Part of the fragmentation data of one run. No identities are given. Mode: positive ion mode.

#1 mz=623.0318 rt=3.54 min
125.9916;20
204.9737;8
229.9224;10
269.9379;18
289.9441;20
291.9386;12
311.9484;14
331.9547;39
351.9599;25
353.9568;14
393.9720;69
395.9673;10
455.9868;39
540.0070;100

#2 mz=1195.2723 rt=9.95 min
70.0647;13
86.0963;17
183.1492;11
272.1725;5
340.1885;5
1190.7616;7
1191.2665;7
1195.2690;100

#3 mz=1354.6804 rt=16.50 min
669.3309;100
686.3566;52
691.3165;5
1354.6810;15

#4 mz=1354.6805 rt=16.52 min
669.3312;100
686.3567;50
691.3141;4
1354.6808;15

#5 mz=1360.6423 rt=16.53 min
670.3344;11
687.3592;5
691.3122;100

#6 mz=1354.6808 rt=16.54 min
669.3302;100
686.3557;40
691.3119;3
1354.6796;12

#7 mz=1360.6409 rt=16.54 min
670.3328;13
687.3597;5
691.3117;100

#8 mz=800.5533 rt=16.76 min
86.0961;4
127.1107;5
184.0735;100
280.2651;13
620.4877;28

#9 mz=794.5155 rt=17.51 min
95.0853;5
184.0739;100
262.2534;90
516.4774;23
534.4881;52
776.5059;33

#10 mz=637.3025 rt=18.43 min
313.2719;5
545.2556;43
573.2504;17
637.3021;100

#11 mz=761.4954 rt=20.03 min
83.0852;4
97.1006;4
184.0736;100
296.0565;4
311.1043;7
327.0982;26
337.0849;8
355.0922;27
369.1088;26
387.1199;84
729.4674;74
761.4929;25

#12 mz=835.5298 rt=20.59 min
105.0545;5
184.0736;100
387.1191;7
429.1293;15
739.4503;9
803.5059;10

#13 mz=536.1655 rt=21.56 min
73.0462;11
94.0651;5
147.0657;22
149.0448;17
221.0848;6
223.0641;4
250.2534;8
262.2533;100
281.0517;45
282.0522;11
299.0622;28
326.9667;8
344.9776;6
415.0374;5
503.1072;9
518.4921;36
519.4964;13
536.1646;16

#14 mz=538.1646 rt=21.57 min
73.0462;17
94.0650;11
147.0658;25
149.0449;25
167.0554;5
221.0850;8
250.2536;6
262.2533;100
281.0516;50
282.0520;19
299.0623;36
326.9670;6
344.9774;6
415.0373;5
500.4825;5
503.1087;12
518.4925;46
519.4962;23

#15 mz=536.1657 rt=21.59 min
73.0462;10
94.0652;6
147.0655;21
149.0450;18
221.0851;6
250.2536;8
262.2535;100
281.0518;40
282.0519;9
299.0623;31
326.9655;7
341.0190;5
344.9769;5
415.0378;5
503.1074;8
518.4927;40
519.4968;14
536.1655;18

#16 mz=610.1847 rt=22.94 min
73.0461;60
147.0658;29
149.0449;25
167.0557;5
221.0846;49
239.0950;24
266.9994;36
281.0515;34
285.0103;30
299.0620;28
326.9656;5
344.9770;5
355.0698;100
371.1013;5
400.9850;13
418.9958;6
577.1257;5
610.1830;69

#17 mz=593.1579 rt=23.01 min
73.0465;47
221.0849;27
266.9994;18
281.0513;18
285.0101;24
355.0701;100
415.0378;5

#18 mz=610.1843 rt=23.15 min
73.0462;83
147.0656;40
149.0450;32
207.0329;5
221.0846;59
225.0432;5
239.0955;26
266.9994;51
281.0514;44
285.0103;42
299.0623;30
326.9661;6
344.9775;6
355.0704;100
400.9854;16
418.9972;7
577.1248;5
610.1833;71

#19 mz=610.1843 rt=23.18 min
73.0462;63
147.0655;32
149.0452;28
167.0557;6
221.0849;47
239.0955;27
266.9997;35
281.0515;33
285.0099;35
299.0624;29
326.9661;5
344.9793;5
355.0704;100
400.9858;12
415.0369;4
418.9951;6
577.1270;5
610.1837;71

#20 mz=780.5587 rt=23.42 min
98.0974;4
184.0737;100
196.0740;37
780.5544;20

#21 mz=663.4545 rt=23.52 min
147.1176;4
327.0801;5
383.1418;22
439.2042;72
495.2671;100
551.3287;13
607.3913;21
663.4526;92

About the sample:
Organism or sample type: Montastraea cavernosa
Mass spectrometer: impact II
Preparation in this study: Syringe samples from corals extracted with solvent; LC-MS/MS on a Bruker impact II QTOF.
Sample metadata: health: apparently healthy; material: coral syringe sample
Project: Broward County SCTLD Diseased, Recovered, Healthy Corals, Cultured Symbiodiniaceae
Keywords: Stony Coral Tissue Loss Disease, Montastraea cavernosa, Cultured Symbiodiniaceae, Field Corals, Corals, Broward County
Repository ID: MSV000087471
